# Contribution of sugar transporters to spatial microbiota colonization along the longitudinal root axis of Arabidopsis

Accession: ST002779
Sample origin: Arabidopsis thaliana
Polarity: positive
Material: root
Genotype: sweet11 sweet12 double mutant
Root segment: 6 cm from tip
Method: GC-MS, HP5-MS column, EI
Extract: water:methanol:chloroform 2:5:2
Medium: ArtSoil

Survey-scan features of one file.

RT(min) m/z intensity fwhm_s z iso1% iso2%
16.11 243.1 1.9e4 2 1 24 29
16.24 217.1 1.8e5 2 1 21 9
16.24 147.0 1.3e5 3 1 16 10
16.24 73.1 1.1e5 2 1 9 -
16.24 191.1 9.0e4 2 1 18 10
16.24 204.1 3.9e4 3 - - -
16.24 129.0 2.1e4 2 - - -
16.24 133.0 1.9e4 2 - - -
16.24 103.0 1.8e4 2 1 11 -
16.24 221.1 1.5e4 2 1 25 17
16.24 305.1 1.9e5 2 1 29 15
16.24 318.1 9.8e4 2 - - -
16.24 319.1 4.4e4 2 - - -
16.24 265.1 4.4e4 2 1 27 16
16.24 320.1 1.9e4 2 - - -
16.24 432.2 1.9e4 2 - - -
16.24 367.2 1.7e4 2 1 34 24
16.24 433.2 1.7e4 2 1 47 22
16.24 291.1 1.3e4 2 - - -
16.24 205.1 1.1e4 3 - - -
16.26 355.1 1.2e4 2 1 35 27
16.27 232.1 1.5e4 2 - - -
16.44 319.2 1.4e4 2 1 30 19
16.44 327.3 1.3e4 2 1 33 9
16.97 333.1 2.1e4 2 1 32 16
16.99 357.2 3.0e4 1 1 31 12
17.06 341.3 5.7e5 2 1 28 8
17.06 117.0 4.5e5 2 1 9 4
17.06 132.0 2.7e5 2 - - -
17.06 73.1 2.4e5 2 1 11 -
17.06 129.0 1.8e5 2 1 13 -
17.06 75.0 1.8e5 2 1 8 7
17.06 145.1 1.8e5 2 1 13 -
17.06 356.3 7.9e4 2 1 28 8
17.06 131.0 6.7e4 2 - - -
17.06 201.1 6.6e4 2 - - -
17.06 133.0 5.8e4 2 - - -
17.06 313.3 3.8e4 2 1 26 -
17.06 69.1 3.5e4 2 - - -
17.06 297.3 3.3e4 2 1 25 -
